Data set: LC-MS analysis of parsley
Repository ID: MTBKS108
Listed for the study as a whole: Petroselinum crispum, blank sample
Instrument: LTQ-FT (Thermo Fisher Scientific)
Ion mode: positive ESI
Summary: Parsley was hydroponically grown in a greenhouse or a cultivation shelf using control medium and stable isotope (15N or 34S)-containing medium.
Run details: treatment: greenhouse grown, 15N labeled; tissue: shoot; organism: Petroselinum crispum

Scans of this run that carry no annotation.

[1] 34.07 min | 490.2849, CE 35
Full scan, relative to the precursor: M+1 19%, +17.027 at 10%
strong (>30%): 283.168
medium (5-30%): 209.090

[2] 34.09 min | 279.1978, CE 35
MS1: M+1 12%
strong (>30%): 261.130 203.067
medium (5-30%): 189.135 221.183
weak (<5%): 130.990

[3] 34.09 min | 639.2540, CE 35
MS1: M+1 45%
strong (>30%): 207.023 189.034
medium (5-30%): 621.124 326.979
weak (<5%): 339.284 477.000 506.978 603.638 509.212 309.120 595.318

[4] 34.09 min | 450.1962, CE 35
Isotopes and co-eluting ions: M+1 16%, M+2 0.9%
strong (>30%): 435.245 236.063 145.056 234.902 216.966 237.003 434.481 386.073 217.972
medium (5-30%): 303.085 219.037 162.900 146.009 302.245 271.697 296.912 146.938 205.049 266.103 253.309 407.856 300.730

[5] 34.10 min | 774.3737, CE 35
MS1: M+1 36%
strong (>30%): 757.256 613.264 555.104 739.122 699.418 721.066 605.184
medium (5-30%): 731.252 713.073 457.315 683.459 473.372 645.639 313.326 611.972 537.632 431.137 475.402 709.255 395.229 627.316 577.576

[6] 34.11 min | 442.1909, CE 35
strong (>30%): 424.247 425.171
medium (5-30%): 344.353 362.345 345.210 321.985 432.787 257.925 399.218 320.137 246.086 395.969 398.213 320.961 379.396 369.136 241.862 384.057
weak (<5%): 303.193

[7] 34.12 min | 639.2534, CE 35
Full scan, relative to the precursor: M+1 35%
strong (>30%): 207.050 189.084
medium (5-30%): 621.009 476.663
weak (<5%): 327.143 297.072 477.511 507.211 338.759 603.430 579.289

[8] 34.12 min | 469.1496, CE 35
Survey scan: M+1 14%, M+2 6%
strong (>30%): 451.139 306.189
medium (5-30%): 307.134 369.199 305.143 207.132 221.114 433.114 425.222
weak (<5%): 423.226 289.286 293.251 271.296 453.676 339.222 160.989 370.820 174.944

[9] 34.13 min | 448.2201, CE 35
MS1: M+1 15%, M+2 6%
strong (>30%): 399.763 429.986 287.256 403.763 429.155 331.213
medium (5-30%): 272.181 431.407 286.345 258.904 271.280 210.207 385.209 133.164 372.452 384.285 419.870 203.928 314.200 369.239 273.273 215.254

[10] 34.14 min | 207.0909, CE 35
strong (>30%): 188.967

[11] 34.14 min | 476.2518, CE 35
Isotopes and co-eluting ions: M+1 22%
strong (>30%): 233.118 251.058 412.897 395.056
medium (5-30%): 297.149 412.188 458.274 394.167
weak (<5%): 260.883 459.296 279.227 147.012

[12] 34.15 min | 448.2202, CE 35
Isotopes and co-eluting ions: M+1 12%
strong (>30%): 287.205 430.221 315.773 271.012 359.071 336.094 417.366 249.292
medium (5-30%): 308.986 365.326 317.351 404.178 163.191 303.378 273.119 372.281 394.117 272.300 213.005 153.110 360.359 351.376

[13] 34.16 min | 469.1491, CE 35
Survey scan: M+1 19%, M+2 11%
strong (>30%): 451.247
medium (5-30%): 307.219 306.182 207.030 369.154 425.249 305.272
weak (<5%): 221.188 433.232 289.121

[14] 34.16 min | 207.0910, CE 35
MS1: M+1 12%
strong (>30%): 189.019

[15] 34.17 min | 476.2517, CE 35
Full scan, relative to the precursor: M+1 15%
strong (>30%): 251.057 233.037 412.991 394.863
medium (5-30%): 412.296
weak (<5%): 297.197 189.023 147.027 261.103 283.130

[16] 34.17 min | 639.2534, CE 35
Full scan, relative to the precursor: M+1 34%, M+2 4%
strong (>30%): 207.017 208.068
medium (5-30%): 189.076 190.053 456.384 631.977
weak (<5%): 622.702 425.049 477.221 604.490 478.455 492.381 299.118 628.823 586.648 622.050 627.660 327.172 464.035 384.436 346.833 442.275

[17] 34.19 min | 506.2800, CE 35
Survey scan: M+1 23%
strong (>30%): 327.140
weak (<5%): 488.291

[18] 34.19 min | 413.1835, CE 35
strong (>30%): 233.127 395.212 251.116
medium (5-30%): 394.467 291.123 337.225 206.977 247.090 283.203 367.328 377.107 325.663 351.362 197.103
weak (<5%): 329.262 371.714 313.320 294.060 279.080 146.851 131.024 301.241

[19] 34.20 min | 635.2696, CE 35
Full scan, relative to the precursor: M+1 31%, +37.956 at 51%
strong (>30%): 473.191
medium (5-30%): 327.219
weak (<5%): 617.040

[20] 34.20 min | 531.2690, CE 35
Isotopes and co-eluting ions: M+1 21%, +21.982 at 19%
strong (>30%): 324.862 513.321 522.182 207.022 189.045 369.335
medium (5-30%): 487.244 520.392 251.070 247.040 498.203 393.072 409.259 379.289 485.362 411.388 362.179 383.197 443.242 415.030 348.093 352.252

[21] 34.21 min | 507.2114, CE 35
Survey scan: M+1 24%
strong (>30%): 327.249 328.187
medium (5-30%): 489.220 206.935 359.185 490.088
weak (<5%): 189.006 376.845 331.149 309.306 375.924 375.073 391.164

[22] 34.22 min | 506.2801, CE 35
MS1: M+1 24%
strong (>30%): 327.199
weak (<5%): 488.452

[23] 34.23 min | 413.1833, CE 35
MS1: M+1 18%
strong (>30%): 251.087 233.025 394.706 395.342
medium (5-30%): 369.142 344.094 343.275 367.122 331.837 231.227 160.852 187.168 377.169
weak (<5%): 341.281 131.145 334.927 189.083 307.026 353.340 323.839 207.061 291.335

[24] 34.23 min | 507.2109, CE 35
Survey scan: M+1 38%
strong (>30%): 328.252 327.183
medium (5-30%): 206.970 489.075 345.273
weak (<5%): 359.226 189.044 445.390

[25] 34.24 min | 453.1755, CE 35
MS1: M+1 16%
strong (>30%): 435.248
medium (5-30%): 417.189 291.162
weak (<5%): 436.307 273.135

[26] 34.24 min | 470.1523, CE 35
strong (>30%): 452.167
medium (5-30%): 451.182 308.054 434.224 306.991 370.256
weak (<5%): 426.481 236.137 161.026 408.855

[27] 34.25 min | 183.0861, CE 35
strong (>30%): 164.947 147.007
medium (5-30%): 128.927
weak (<5%): 141.892 110.981 136.975 68.963 99.001 155.040

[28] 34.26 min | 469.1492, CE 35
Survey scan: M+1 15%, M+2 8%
strong (>30%): 452.209
medium (5-30%): 451.208 308.231 307.085
weak (<5%): 434.234 370.176 411.334 412.280 426.163 206.929

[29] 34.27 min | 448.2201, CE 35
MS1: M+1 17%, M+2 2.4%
strong (>30%): 287.039
medium (5-30%): 414.007
weak (<5%): 431.117 413.345

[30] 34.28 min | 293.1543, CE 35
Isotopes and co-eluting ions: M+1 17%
strong (>30%): 170.993 275.203 135.129 153.058 122.901
medium (5-30%): 203.084 107.037 109.031 95.061
weak (<5%): 92.904 185.147 247.016 257.251 263.107

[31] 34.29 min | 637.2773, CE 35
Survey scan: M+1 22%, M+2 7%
strong (>30%): 412.853 233.136 251.088 474.256
medium (5-30%): 475.286 394.849 619.067 473.200
weak (<5%): 189.055 207.094 618.436 505.187 327.331

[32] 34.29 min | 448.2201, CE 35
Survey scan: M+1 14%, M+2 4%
strong (>30%): 167.075 288.133 235.028 217.126 287.157 145.047
medium (5-30%): 300.836 162.847 396.968 294.973 432.761 415.064 204.963 265.107 270.899 318.148 229.104 247.172 149.985 175.104 180.789
weak (<5%): 186.986

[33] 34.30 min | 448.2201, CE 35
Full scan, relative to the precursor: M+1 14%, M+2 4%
strong (>30%): 287.061
medium (5-30%): 414.057
weak (<5%): 413.206 431.164

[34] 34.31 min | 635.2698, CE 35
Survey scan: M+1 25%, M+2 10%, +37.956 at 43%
strong (>30%): 473.192
medium (5-30%): 327.239

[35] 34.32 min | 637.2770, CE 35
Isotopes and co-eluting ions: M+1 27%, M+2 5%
strong (>30%): 412.914 233.005 251.143 394.857
medium (5-30%): 475.288 474.245 619.110 412.278 473.314
weak (<5%): 601.175 327.284 189.013 413.850 207.048

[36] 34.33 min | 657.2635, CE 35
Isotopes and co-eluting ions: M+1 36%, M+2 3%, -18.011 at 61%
strong (>30%): 207.107 189.079
medium (5-30%): 397.084 415.099 579.260 613.391 569.200 481.326
weak (<5%): 276.949 205.889 379.232 639.015 432.872 396.411 231.009 248.812

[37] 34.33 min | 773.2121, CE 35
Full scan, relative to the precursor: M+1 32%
strong (>30%): 449.103 611.012 287.042
medium (5-30%): 755.307
weak (<5%): 311.206 328.974

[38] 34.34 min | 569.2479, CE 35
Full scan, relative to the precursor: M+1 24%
strong (>30%): 207.088 189.089
medium (5-30%): 206.178 551.248
weak (<5%): 407.232

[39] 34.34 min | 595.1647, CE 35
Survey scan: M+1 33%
strong (>30%): 271.034
weak (<5%): 433.139

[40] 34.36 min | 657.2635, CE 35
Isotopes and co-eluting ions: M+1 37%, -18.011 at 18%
strong (>30%): 207.068 188.999
medium (5-30%): 397.030 415.073 206.123 379.152 579.421 613.281
weak (<5%): 481.310 248.824 569.251 414.416 213.060 432.725 276.944

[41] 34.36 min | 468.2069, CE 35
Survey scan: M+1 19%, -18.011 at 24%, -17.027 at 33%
strong (>30%): 451.266
medium (5-30%): 305.236 306.756
weak (<5%): 449.458 301.014 435.774

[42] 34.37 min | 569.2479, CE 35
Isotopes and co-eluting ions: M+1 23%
strong (>30%): 207.157 189.078
weak (<5%): 551.242 407.078

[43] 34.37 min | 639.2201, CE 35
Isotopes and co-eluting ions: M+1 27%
strong (>30%): 207.093 188.940
medium (5-30%): 297.240 413.862 412.892 621.134 251.145 233.106 620.042 234.139 206.163 252.216
weak (<5%): 476.455 327.268 507.099 396.130 414.893 394.670 455.252

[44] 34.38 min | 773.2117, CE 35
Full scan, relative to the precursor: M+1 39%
strong (>30%): 449.150 611.088 287.115
medium (5-30%): 755.196 610.476
weak (<5%): 353.113 575.193

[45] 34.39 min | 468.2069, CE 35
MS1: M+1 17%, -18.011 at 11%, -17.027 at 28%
strong (>30%): 451.093
medium (5-30%): 305.146 306.309 449.691
weak (<5%): 407.224

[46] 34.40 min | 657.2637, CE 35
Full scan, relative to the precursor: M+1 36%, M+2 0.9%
strong (>30%): 206.975 208.002 189.059
medium (5-30%): 190.132 398.198 416.050 397.230 414.878
weak (<5%): 380.216 614.422 580.357 379.143 276.987 248.815 433.528 639.688 497.307

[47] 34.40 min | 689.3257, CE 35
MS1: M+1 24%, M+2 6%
strong (>30%): 207.160 294.996 513.176 482.455 258.998 302.933 320.978
medium (5-30%): 350.918 338.853 465.000 483.208 671.312 302.045 285.273 645.349 567.393 508.951 333.270 624.851 526.564 629.693 205.795

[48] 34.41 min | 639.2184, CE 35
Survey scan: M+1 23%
strong (>30%): 207.049 189.054
medium (5-30%): 297.127 413.961 412.956 206.168 621.262
weak (<5%): 233.124 250.956 252.191 234.229 620.073 394.930 476.282 395.883 414.969 327.211 507.281

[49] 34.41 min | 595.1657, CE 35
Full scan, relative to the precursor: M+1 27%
strong (>30%): 271.047
medium (5-30%): 577.176
weak (<5%): 207.050 457.192

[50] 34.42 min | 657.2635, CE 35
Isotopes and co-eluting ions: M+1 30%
strong (>30%): 206.982 207.995 188.982
medium (5-30%): 398.085 397.063 189.987 415.987 482.268 414.936 380.180
weak (<5%): 481.303 640.072 248.956 433.879 212.968 414.185 379.079 232.060 614.538

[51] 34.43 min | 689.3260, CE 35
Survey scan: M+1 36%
strong (>30%): 295.012 207.109 482.687 513.208
medium (5-30%): 302.994 302.316 333.019 312.829 671.081 332.410 523.241 350.004 350.695 277.147 249.253 670.266 284.792 208.102 206.087 338.917 240.984 259.214

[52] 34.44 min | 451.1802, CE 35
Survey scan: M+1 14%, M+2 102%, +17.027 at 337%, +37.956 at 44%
strong (>30%): 289.194 433.346
medium (5-30%): 167.965 391.183 288.002 335.130 166.964 361.305 373.186 404.843 407.156 331.139 363.309 415.378 218.126 321.236 385.350 394.745 405.483 170.065 218.979 409.243

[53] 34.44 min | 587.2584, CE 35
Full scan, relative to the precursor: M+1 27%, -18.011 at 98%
strong (>30%): 206.959 189.028
medium (5-30%): 569.067 424.303
weak (<5%): 425.283

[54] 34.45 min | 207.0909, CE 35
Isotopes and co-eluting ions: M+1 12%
strong (>30%): 190.013

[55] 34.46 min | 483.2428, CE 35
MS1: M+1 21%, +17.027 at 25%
strong (>30%): 465.192 321.076
medium (5-30%): 447.211 303.243 315.146 441.875 351.104 207.122 189.020 283.237 435.131 437.237 466.203 349.208 317.227 153.070 365.079 376.784 289.059 407.154 239.090 334.130

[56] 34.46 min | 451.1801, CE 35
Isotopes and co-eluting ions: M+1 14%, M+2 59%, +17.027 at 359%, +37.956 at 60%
strong (>30%): 289.207 433.152
medium (5-30%): 335.142 287.010 271.127 231.082 363.027 407.108 303.172 167.150 442.401 290.263 267.156 331.271 287.951 405.128 415.413 313.245 361.281 423.756 259.267 391.233

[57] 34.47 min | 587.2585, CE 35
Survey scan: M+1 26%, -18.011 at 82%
strong (>30%): 207.087 189.087
medium (5-30%): 569.119 424.440
weak (<5%): 423.242

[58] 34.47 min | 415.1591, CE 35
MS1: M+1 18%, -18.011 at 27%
strong (>30%): 397.096 379.326 166.991 253.199 369.255 230.934
medium (5-30%): 387.210 385.241 351.214 276.924 229.103 257.061 371.184 234.955 275.114 327.173 293.123 257.900 285.182 131.025 355.704 355.038

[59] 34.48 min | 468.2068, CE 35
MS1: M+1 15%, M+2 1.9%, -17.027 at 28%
strong (>30%): 451.062
medium (5-30%): 307.147
weak (<5%): 432.933 449.936 415.221 306.292 423.068 397.109 425.150 415.983 432.283 452.102

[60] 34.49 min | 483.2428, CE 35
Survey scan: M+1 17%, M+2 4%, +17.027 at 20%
strong (>30%): 465.326 321.042
medium (5-30%): 461.545 447.129 451.060 392.982 189.034 303.362 455.173 423.436 207.053 429.446 288.248 466.764 301.060 351.252 362.987 384.968
weak (<5%): 453.225 460.131 425.748 314.973

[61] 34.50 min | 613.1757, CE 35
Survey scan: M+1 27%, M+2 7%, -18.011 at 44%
strong (>30%): 595.158 577.112
medium (5-30%): 559.220 475.183
weak (<5%): 451.136 492.984 457.220 207.063 288.195 189.131 541.185

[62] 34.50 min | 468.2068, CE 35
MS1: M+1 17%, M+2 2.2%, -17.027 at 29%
strong (>30%): 451.114
medium (5-30%): 450.038
weak (<5%): 307.292 414.469 452.092 416.133 425.245 398.329 431.899 433.322

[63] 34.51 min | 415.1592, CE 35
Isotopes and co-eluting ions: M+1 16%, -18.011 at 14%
strong (>30%): 397.185
medium (5-30%): 167.098 369.212 387.092 230.940 257.158 277.157 351.110 149.168 293.192 201.178 163.202 275.140 384.994 215.057 235.224
weak (<5%): 379.154 349.366 189.010 389.223 361.132 384.225
